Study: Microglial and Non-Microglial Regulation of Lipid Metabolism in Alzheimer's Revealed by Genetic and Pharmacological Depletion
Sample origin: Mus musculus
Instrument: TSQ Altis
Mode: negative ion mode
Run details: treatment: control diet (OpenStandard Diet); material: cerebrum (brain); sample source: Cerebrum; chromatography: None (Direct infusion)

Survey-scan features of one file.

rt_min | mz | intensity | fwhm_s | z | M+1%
0.35 | 980.5 | 3.2e4 | 6 | - | -
0.35 | 991.8 | 2.7e4 | 7 | - | -
0.35 | 929.1 | 2.6e4 | 10 | - | -
0.36 | 711.3 | 6.3e4 | 14 | - | -
0.36 | 765.6 | 5.7e4 | 11 | - | -
0.36 | 659.4 | 5.7e4 | 6 | - | -
0.36 | 734.1 | 5.6e4 | 3 | - | -
0.36 | 876.1 | 5.2e4 | 10 | 1 | 77
0.36 | 870.7 | 5.0e4 | 7 | - | -
0.36 | 936.7 | 4.5e4 | 14 | - | -
0.36 | 820.8 | 4.4e4 | 6 | - | -
0.36 | 647.5 | 4.4e4 | 12 | - | -
0.36 | 946.6 | 4.3e4 | 4 | - | -
0.36 | 938.5 | 4.3e4 | 5 | - | -
0.36 | 804.7 | 3.9e4 | 14 | - | -
0.36 | 656.6 | 3.3e4 | 14 | - | -
0.36 | 964.9 | 3.0e4 | 6 | - | -
0.37 | 817.6 | 6.4e4 | 14 | - | -
0.37 | 649.6 | 6.3e4 | 6 | - | -
0.37 | 725.6 | 6.1e4 | 14 | - | -
0.37 | 629.8 | 5.7e4 | 33 | - | -
0.37 | 765.0 | 5.6e4 | 8 | - | -
0.37 | 651.6 | 5.4e4 | 14 | - | -
0.37 | 814.7 | 5.3e4 | 6 | 1 | 77
0.37 | 690.0 | 5.3e4 | 18 | - | -
0.37 | 998.7 | 5.3e4 | 4 | - | -
0.37 | 670.2 | 5.3e4 | 13 | - | -
0.37 | 718.7 | 5.3e4 | 14 | - | -
0.37 | 681.3 | 5.3e4 | 25 | - | -
0.37 | 707.4 | 5.2e4 | 7 | - | -
0.37 | 828.9 | 5.1e4 | 7 | 1 | 68
0.37 | 721.0 | 4.9e4 | 4 | - | -
0.37 | 830.9 | 4.9e4 | 15 | - | -
0.37 | 952.0 | 4.8e4 | 6 | 1 | 57
0.37 | 926.6 | 4.8e4 | 6 | - | -
0.37 | 868.5 | 4.7e4 | 8 | 1 | 46
0.37 | 705.7 | 4.6e4 | 7 | - | -
0.37 | 742.2 | 4.6e4 | 9 | - | -
0.37 | 851.3 | 4.4e4 | 8 | - | -
0.37 | 952.5 | 4.3e4 | 12 | - | -
0.37 | 875.4 | 4.2e4 | 23 | - | -
0.37 | 756.0 | 4.2e4 | 11 | - | -
0.37 | 893.9 | 4.2e4 | 6 | 1 | 82
0.37 | 975.0 | 4.0e4 | 3 | - | -
0.37 | 858.8 | 4.0e4 | 12 | - | -
0.37 | 971.2 | 4.0e4 | 4 | - | -
0.37 | 969.4 | 3.8e4 | 11 | 1 | 90
0.37 | 901.0 | 3.8e4 | 14 | 1 | 60
0.37 | 936.1 | 3.8e4 | 10 | - | -
0.37 | 820.0 | 3.6e4 | 6 | - | -
0.37 | 805.2 | 3.6e4 | 17 | - | -
0.37 | 967.6 | 3.5e4 | 16 | - | -
0.37 | 869.4 | 3.5e4 | 15 | - | -
0.39 | 713.9 | 8.2e4 | 4 | - | -
0.39 | 888.3 | 6.4e4 | 7 | - | -
0.39 | 626.8 | 6.2e4 | 6 | - | -
0.39 | 737.6 | 6.1e4 | 8 | - | -
0.39 | 644.7 | 5.9e4 | 25 | - | -
0.39 | 648.9 | 5.7e4 | 10 | - | -
0.39 | 735.9 | 5.6e4 | 10 | - | -
0.39 | 823.9 | 5.4e4 | 11 | - | -
0.39 | 668.6 | 5.3e4 | 4 | - | -
0.39 | 625.9 | 5.3e4 | 18 | - | -
0.39 | 608.5 | 5.3e4 | 7 | - | -
0.39 | 681.8 | 5.3e4 | 10 | - | -
0.39 | 882.8 | 5.2e4 | 9 | - | -
0.39 | 607.8 | 5.1e4 | 9 | - | -
0.39 | 911.8 | 4.9e4 | 6 | - | -
0.39 | 645.8 | 4.9e4 | 15 | - | -
0.39 | 634.8 | 4.8e4 | 11 | - | -
0.39 | 735.0 | 4.7e4 | 16 | - | -
0.39 | 968.9 | 4.7e4 | 11 | - | -
0.39 | 706.7 | 4.6e4 | 9 | - | -
0.39 | 919.3 | 4.5e4 | 8 | - | -
0.39 | 959.6 | 4.4e4 | 8 | - | -
0.39 | 918.2 | 4.4e4 | 9 | - | -
0.39 | 723.3 | 4.4e4 | 10 | - | -
0.39 | 690.6 | 4.4e4 | 25 | - | -
0.39 | 632.7 | 4.4e4 | 18 | - | -
0.39 | 731.4 | 4.3e4 | 21 | - | -
0.39 | 962.0 | 4.3e4 | 5 | - | -
0.39 | 652.9 | 4.3e4 | 16 | - | -
0.39 | 900.3 | 4.2e4 | 6 | - | -
0.39 | 901.4 | 4.2e4 | 10 | 1 | 84
0.39 | 828.1 | 3.8e4 | 10 | - | -
0.39 | 967.2 | 3.7e4 | 11 | - | -
0.39 | 981.9 | 3.4e4 | 6 | 1 | 92
0.39 | 923.2 | 3.2e4 | 9 | - | -
0.39 | 988.1 | 2.8e4 | 4 | - | -
0.39 | 945.9 | 2.8e4 | 6 | - | -
0.39 | 997.3 | 2.3e4 | 16 | - | -
0.40 | 708.1 | 7.7e4 | 10 | - | -
0.40 | 672.4 | 7.6e4 | 13 | - | -
0.40 | 692.3 | 7.5e4 | 14 | - | -
0.40 | 768.9 | 7.4e4 | 10 | - | -
0.40 | 737.2 | 7.3e4 | 7 | - | -
0.40 | 860.7 | 6.5e4 | 14 | 1 | 75
0.40 | 750.0 | 6.4e4 | 18 | - | -
0.40 | 603.8 | 6.4e4 | 14 | - | -
0.40 | 712.9 | 6.3e4 | 10 | - | -
0.40 | 787.1 | 6.3e4 | 8 | - | -
0.40 | 628.1 | 6.1e4 | 6 | - | -
0.40 | 629.6 | 5.5e4 | 19 | - | -
0.40 | 732.0 | 5.4e4 | 7 | - | -
0.40 | 706.2 | 5.2e4 | 12 | - | -
0.40 | 647.0 | 5.1e4 | 20 | - | -
0.40 | 617.5 | 5.0e4 | 6 | - | -
0.40 | 667.7 | 5.0e4 | 17 | - | -
0.40 | 627.7 | 4.9e4 | 18 | - | -
0.40 | 675.5 | 4.9e4 | 9 | - | -
0.40 | 802.9 | 4.5e4 | 14 | - | -
0.40 | 736.2 | 4.2e4 | 26 | - | -
0.40 | 638.9 | 4.1e4 | 8 | - | -
0.40 | 959.1 | 4.1e4 | 16 | - | -
0.40 | 989.2 | 3.9e4 | 4 | - | -
0.40 | 935.2 | 3.8e4 | 6 | - | -
0.40 | 972.8 | 3.6e4 | 10 | - | -
0.40 | 928.6 | 3.5e4 | 27 | - | -
0.40 | 865.0 | 3.4e4 | 7 | - | -
0.40 | 827.7 | 3.2e4 | 14 | - | -
0.40 | 611.7 | 3.1e4 | 6 | - | -
0.40 | 991.5 | 3.1e4 | 16 | - | -
0.41 | 678.0 | 9.1e4 | 7 | - | -
0.41 | 716.4 | 7.9e4 | 11 | - | -
0.41 | 738.5 | 7.1e4 | 10 | - | -
0.41 | 701.2 | 6.7e4 | 14 | - | -
0.41 | 611.1 | 6.0e4 | 14 | - | -
0.41 | 612.9 | 5.6e4 | 6 | - | -
0.41 | 663.0 | 5.0e4 | 9 | - | -
0.41 | 806.1 | 4.9e4 | 10 | - | -
0.41 | 873.3 | 4.9e4 | 10 | - | -
0.41 | 711.9 | 4.7e4 | 7 | - | -
0.41 | 620.2 | 4.6e4 | 10 | - | -
0.41 | 798.8 | 4.5e4 | 6 | - | -
0.41 | 704.8 | 4.4e4 | 10 | - | -
0.41 | 627.1 | 4.3e4 | 11 | - | -
0.41 | 925.6 | 4.2e4 | 16 | - | -
0.41 | 993.5 | 4.2e4 | 23 | 1 | 43
0.41 | 802.2 | 4.1e4 | 14 | - | -
0.41 | 605.3 | 3.8e4 | 15 | - | -
0.41 | 875.8 | 3.8e4 | 6 | - | -
0.41 | 695.9 | 3.4e4 | 15 | - | -
0.41 | 843.4 | 3.4e4 | 3 | - | -
0.41 | 813.2 | 3.1e4 | 9 | - | -
0.41 | 856.8 | 3.0e4 | 4 | - | -
0.41 | 937.1 | 2.9e4 | 5 | - | -
0.43 | 844.7 | 8.0e4 | 5 | - | -
0.43 | 754.8 | 6.8e4 | 14 | - | -
0.43 | 705.1 | 6.0e4 | 6 | - | -
0.43 | 758.4 | 6.0e4 | 23 | - | -
0.43 | 666.6 | 5.9e4 | 18 | - | -
0.43 | 739.9 | 5.6e4 | 6 | - | -
0.43 | 670.8 | 5.5e4 | 9 | - | -
0.43 | 622.0 | 5.3e4 | 26 | - | -
0.43 | 656.1 | 5.2e4 | 6 | - | -
0.43 | 629.0 | 5.1e4 | 14 | - | -
0.43 | 941.1 | 4.2e4 | 14 | - | -
0.43 | 650.9 | 3.9e4 | 21 | - | -
0.43 | 787.5 | 3.5e4 | 6 | - | -
0.43 | 930.1 | 3.3e4 | 11 | - | -
0.43 | 903.3 | 3.2e4 | 5 | - | -
0.44 | 809.5 | 7.7e4 | 25 | - | -
0.44 | 738.9 | 7.2e4 | 22 | - | -
0.44 | 677.1 | 6.4e4 | 18 | - | -
0.44 | 680.4 | 5.9e4 | 31 | - | -
0.44 | 881.7 | 5.7e4 | 10 | - | -
0.44 | 777.0 | 5.6e4 | 8 | - | -
0.44 | 673.4 | 5.5e4 | 16 | - | -
0.44 | 813.6 | 5.5e4 | 14 | - | -
0.44 | 811.5 | 5.3e4 | 21 | - | -
0.44 | 674.9 | 5.0e4 | 12 | - | -
0.44 | 703.2 | 4.8e4 | 9 | - | -
0.44 | 637.8 | 4.8e4 | 18 | - | -
0.44 | 883.8 | 4.8e4 | 10 | - | -
0.44 | 927.9 | 4.6e4 | 7 | - | -
0.44 | 816.2 | 4.2e4 | 6 | - | -
0.44 | 898.5 | 3.8e4 | 11 | - | -
0.44 | 736.6 | 3.8e4 | 17 | - | -
0.44 | 963.6 | 3.6e4 | 8 | - | -
0.44 | 895.6 | 3.2e4 | 17 | - | -
0.45 | 788.7 | 1.1e5 | 18 | - | -
0.45 | 684.3 | 1.1e5 | 22 | - | -
0.45 | 745.9 | 7.6e4 | 10 | - | -
0.45 | 844.5 | 6.5e4 | 15 | - | -
0.45 | 858.3 | 5.1e4 | 14 | 1 | 69
0.45 | 631.8 | 5.0e4 | 21 | - | -
0.45 | 607.2 | 5.0e4 | 6 | - | -
0.45 | 643.2 | 4.5e4 | 18 | - | -
0.45 | 664.0 | 4.3e4 | 6 | - | -
0.45 | 733.1 | 4.1e4 | 9 | - | -
0.45 | 635.7 | 3.9e4 | 10 | - | -
0.45 | 980.8 | 3.7e4 | 4 | - | -
0.45 | 958.5 | 3.1e4 | 29 | - | -
0.47 | 772.8 | 8.1e4 | 6 | - | -
0.47 | 797.5 | 7.3e4 | 13 | - | -
0.47 | 659.0 | 5.8e4 | 10 | - | -
0.47 | 960.6 | 5.5e4 | 2 | - | -
0.47 | 613.2 | 5.4e4 | 11 | - | -
0.47 | 697.0 | 5.3e4 | 18 | - | -
0.47 | 682.3 | 5.2e4 | 14 | - | -
0.47 | 787.7 | 5.1e4 | 6 | - | -
0.47 | 665.1 | 4.8e4 | 12 | - | -
0.47 | 825.2 | 4.0e4 | 14 | - | -
0.48 | 730.9 | 6.5e4 | 6 | - | -
0.48 | 729.3 | 6.4e4 | 8 | - | -
0.48 | 720.6 | 6.4e4 | 24 | - | -
0.48 | 704.0 | 6.2e4 | 5 | - | -
0.48 | 882.5 | 5.9e4 | 7 | - | -
0.48 | 761.3 | 5.4e4 | 8 | - | -
0.48 | 783.9 | 5.1e4 | 14 | - | -
0.48 | 601.3 | 5.1e4 | 10 | - | -
0.48 | 634.6 | 4.9e4 | 10 | - | -
0.48 | 801.1 | 4.6e4 | 9 | - | -
0.48 | 930.8 | 4.3e4 | 4 | - | -
0.48 | 945.4 | 3.7e4 | 12 | - | -
0.48 | 949.3 | 3.3e4 | 11 | - | -
0.48 | 916.1 | 3.1e4 | 13 | - | -
0.48 | 977.2 | 3.1e4 | 18 | - | -
0.48 | 996.5 | 3.0e4 | 14 | - | -
0.48 | 909.0 | 3.0e4 | 13 | - | -
0.48 | 948.5 | 2.4e4 | 5 | - | -
0.49 | 700.4 | 8.3e4 | 15 | - | -
0.49 | 760.9 | 6.5e4 | 26 | - | -
0.49 | 823.5 | 6.4e4 | 4 | - | -
0.49 | 624.8 | 5.8e4 | 15 | - | -
0.49 | 640.9 | 5.4e4 | 17 | - | -
0.49 | 714.9 | 5.3e4 | 11 | - | -
0.49 | 942.7 | 4.6e4 | 9 | 1 | 79
0.49 | 612.3 | 4.3e4 | 5 | - | -
0.49 | 892.9 | 4.3e4 | 18 | - | -
0.49 | 815.4 | 4.0e4 | 18 | - | -
0.49 | 771.3 | 3.9e4 | 10 | - | -
0.49 | 914.8 | 3.2e4 | 15 | - | -
0.49 | 879.4 | 2.8e4 | 7 | - | -
0.51 | 833.7 | 1.6e5 | 6 | - | -
0.51 | 726.4 | 1.3e5 | 11 | - | -
0.51 | 888.7 | 9.3e4 | 10 | - | -
0.51 | 693.5 | 9.1e4 | 12 | - | -
0.51 | 821.5 | 8.5e4 | 14 | - | -
0.51 | 847.5 | 6.1e4 | 7 | - | -
0.51 | 831.3 | 5.6e4 | 6 | - | -
0.51 | 698.2 | 4.9e4 | 6 | - | -
0.51 | 648.9 | 4.5e4 | 6 | - | -
0.51 | 705.8 | 4.3e4 | 3 | - | -
0.51 | 660.4 | 4.2e4 | 20 | - | -
0.51 | 942.1 | 3.8e4 | 7 | 1 | 73
0.51 | 874.6 | 3.6e4 | 6 | - | -
0.51 | 913.0 | 3.6e4 | 7 | - | -
0.51 | 932.4 | 3.5e4 | 7 | - | -
0.51 | 861.4 | 3.2e4 | 7 | - | -
0.51 | 896.8 | 3.2e4 | 25 | - | -
0.51 | 947.2 | 3.1e4 | 22 | - | -
0.51 | 625.3 | 3.0e4 | 6 | - | -
0.52 | 619.1 | 8.1e4 | 18 | 1 | 64
0.52 | 786.0 | 6.7e4 | 6 | - | -
0.52 | 772.0 | 5.7e4 | 6 | - | -
0.52 | 655.6 | 4.5e4 | 10 | - | -
0.52 | 964.1 | 4.0e4 | 13 | - | -
0.52 | 707.6 | 3.9e4 | 6 | - | -
0.52 | 910.4 | 3.5e4 | 16 | - | -
0.52 | 985.8 | 3.0e4 | 27 | - | -
0.52 | 951.5 | 2.9e4 | 9 | - | -
0.52 | 978.4 | 2.4e4 | 4 | - | -
0.52 | 903.7 | 2.4e4 | 10 | - | -
0.52 | 991.9 | 2.0e4 | 7 | - | -
0.53 | 742.3 | 7.2e4 | 7 | - | -
0.53 | 676.0 | 6.9e4 | 6 | - | -
0.53 | 816.7 | 6.1e4 | 10 | 1 | 72
0.53 | 798.5 | 6.1e4 | 7 | - | -
0.53 | 779.2 | 5.7e4 | 19 | - | -
0.53 | 862.2 | 5.0e4 | 3 | - | -
0.53 | 877.6 | 5.0e4 | 16 | - | -
0.53 | 856.5 | 4.9e4 | 5 | - | -
0.53 | 609.8 | 4.9e4 | 14 | - | -
0.53 | 645.2 | 4.7e4 | 3 | - | -
0.53 | 957.4 | 2.7e4 | 11 | - | -
0.55 | 723.2 | 7.2e4 | 3 | - | -
0.55 | 887.5 | 7.0e4 | 10 | - | -
0.55 | 667.0 | 6.6e4 | 10 | - | -
0.55 | 732.5 | 6.3e4 | 10 | - | -
0.55 | 655.0 | 6.1e4 | 6 | - | -
0.55 | 807.6 | 5.2e4 | 16 | - | -
0.55 | 819.0 | 5.1e4 | 11 | - | -
0.55 | 741.5 | 4.9e4 | 13 | - | -
0.55 | 691.0 | 4.6e4 | 15 | - | -
0.55 | 921.6 | 4.4e4 | 10 | 1 | 65
0.55 | 851.2 | 4.0e4 | 10 | - | -
0.55 | 694.0 | 3.7e4 | 6 | - | -
0.55 | 644.2 | 3.3e4 | 19 | - | -
0.55 | 829.8 | 3.1e4 | 17 | - | -
0.55 | 907.6 | 3.1e4 | 13 | - | -
0.55 | 897.3 | 2.7e4 | 10 | - | -
0.55 | 953.9 | 2.4e4 | 11 | - | -
0.56 | 888.5 | 8.5e4 | 10 | - | -
0.56 | 730.5 | 7.4e4 | 8 | - | -
0.56 | 857.6 | 7.4e4 | 16 | - | -
0.56 | 892.5 | 4.5e4 | 4 | - | -
0.56 | 863.7 | 4.5e4 | 32 | - | -
0.56 | 642.3 | 4.5e4 | 14 | - | -
0.56 | 628.1 | 3.8e4 | 4 | - | -
0.56 | 759.7 | 3.8e4 | 3 | - | -
0.56 | 867.7 | 3.6e4 | 19 | - | -
0.56 | 917.0 | 3.4e4 | 18 | - | -
0.56 | 934.3 | 3.0e4 | 18 | - | -
0.57 | 727.7 | 7.4e4 | 6 | - | -
0.57 | 699.4 | 6.3e4 | 13 | - | -
0.57 | 719.2 | 5.6e4 | 14 | - | -
0.57 | 600.2 | 5.4e4 | 16 | - | -
0.57 | 734.3 | 4.5e4 | 6 | - | -
0.57 | 760.3 | 4.5e4 | 11 | - | -
0.57 | 714.0 | 3.7e4 | 10 | - | -
0.57 | 924.2 | 2.8e4 | 4 | - | -
0.57 | 952.4 | 2.8e4 | 6 | - | -
0.57 | 995.0 | 2.6e4 | 8 | - | -
0.59 | 638.8 | 7.2e4 | 7 | - | -
0.59 | 675.3 | 6.5e4 | 7 | - | -
0.59 | 825.6 | 5.8e4 | 7 | 1 | 78
0.59 | 928.2 | 4.8e4 | 10 | - | -
0.59 | 965.7 | 3.7e4 | 14 | - | -
0.59 | 969.9 | 3.5e4 | 10 | - | -
0.59 | 960.1 | 3.0e4 | 10 | - | -
0.59 | 911.9 | 2.4e4 | 8 | - | -
0.59 | 979.3 | 1.8e4 | 4 | - | -
0.60 | 623.5 | 6.1e4 | 6 | - | -
0.60 | 645.4 | 5.7e4 | 6 | - | -
0.60 | 823.7 | 5.7e4 | 11 | - | -
0.60 | 822.1 | 5.0e4 | 12 | - | -
0.60 | 681.1 | 4.7e4 | 8 | - | -
0.60 | 668.2 | 4.6e4 | 11 | - | -
0.60 | 900.2 | 4.3e4 | 14 | - | -
0.60 | 669.9 | 3.7e4 | 22 | - | -
0.60 | 937.1 | 2.9e4 | 12 | - | -
0.60 | 872.4 | 2.8e4 | 14 | - | -
0.60 | 989.4 | 2.7e4 | 5 | - | -
0.61 | 739.6 | 7.2e4 | 16 | - | -
0.61 | 653.9 | 5.2e4 | 10 | - | -
0.61 | 799.6 | 4.4e4 | 18 | - | -
0.61 | 878.6 | 4.3e4 | 26 | - | -
0.61 | 608.2 | 4.1e4 | 14 | - | -
0.61 | 990.4 | 3.5e4 | 6 | - | -
0.61 | 913.4 | 2.8e4 | 22 | - | -
0.63 | 602.0 | 7.1e4 | 5 | - | -
0.63 | 617.2 | 5.8e4 | 6 | - | -
0.63 | 695.3 | 5.7e4 | 18 | - | -
0.63 | 673.5 | 5.3e4 | 7 | 1 | 56
0.63 | 780.1 | 5.3e4 | 10 | - | -
0.63 | 866.6 | 5.1e4 | 26 | - | -
0.63 | 616.3 | 4.4e4 | 12 | - | -
0.63 | 959.6 | 4.3e4 | 8 | - | -
0.63 | 697.8 | 4.2e4 | 17 | - | -
0.63 | 937.7 | 3.9e4 | 11 | - | -
0.63 | 902.8 | 3.3e4 | 5 | - | -
0.63 | 936.7 | 3.1e4 | 4 | - | -
0.63 | 981.1 | 3.1e4 | 6 | - | -
0.63 | 871.7 | 3.1e4 | 9 | - | -
0.64 | 718.3 | 6.5e4 | 16 | - | -
0.64 | 724.1 | 6.2e4 | 4 | - | -
0.64 | 849.6 | 5.9e4 | 41 | - | -
0.64 | 610.9 | 5.9e4 | 26 | - | -
0.64 | 754.9 | 5.6e4 | 3 | - | -
0.64 | 706.2 | 5.3e4 | 7 | - | -
0.64 | 755.5 | 5.1e4 | 18 | - | -
0.64 | 615.8 | 5.1e4 | 34 | - | -
0.64 | 714.6 | 4.8e4 | 6 | - | -
0.64 | 830.4 | 4.6e4 | 19 | 1 | 70
0.64 | 852.9 | 4.6e4 | 8 | - | -
0.64 | 988.7 | 4.1e4 | 6 | - | -
0.64 | 965.3 | 3.9e4 | 28 | - | -
0.64 | 956.7 | 3.7e4 | 11 | - | -
0.64 | 900.8 | 2.9e4 | 6 | - | -
0.64 | 786.0 | 2.7e4 | 3 | - | -
0.64 | 984.2 | 2.2e4 | 13 | - | -
0.64 | 919.6 | 2.1e4 | 10 | - | -
0.65 | 649.2 | 6.4e4 | 6 | - | -
0.65 | 664.9 | 5.7e4 | 18 | - | -
0.65 | 606.9 | 5.6e4 | 12 | - | -
0.65 | 814.9 | 5.6e4 | 10 | 1 | 82
0.65 | 787.0 | 5.4e4 | 13 | - | -
0.65 | 704.4 | 5.2e4 | 10 | - | -
0.65 | 818.1 | 4.9e4 | 6 | - | -
0.65 | 715.5 | 4.8e4 | 11 | - | -
0.65 | 608.0 | 4.4e4 | 14 | - | -
0.65 | 707.2 | 4.1e4 | 14 | - | -
0.65 | 643.2 | 4.0e4 | 18 | - | -
0.65 | 656.5 | 3.5e4 | 10 | - | -
0.65 | 877.5 | 3.2e4 | 6 | - | -
0.65 | 930.6 | 2.3e4 | 9 | - | -
0.65 | 998.1 | 2.2e4 | 10 | - | -
0.67 | 788.4 | 1.4e5 | 6 | - | -
0.67 | 699.6 | 6.7e4 | 13 | - | -
0.67 | 675.0 | 5.4e4 | 9 | - | -
0.67 | 843.5 | 5.0e4 | 11 | - | -
0.67 | 902.1 | 3.9e4 | 24 | - | -
0.67 | 706.7 | 3.7e4 | 12 | - | -
0.67 | 994.7 | 3.6e4 | 8 | - | -
0.67 | 855.1 | 3.5e4 | 17 | - | -
0.67 | 627.3 | 3.4e4 | 10 | - | -
0.67 | 970.6 | 2.6e4 | 12 | - | -
0.67 | 922.0 | 2.2e4 | 12 | - | -
0.68 | 907.8 | 5.3e4 | 6 | - | -
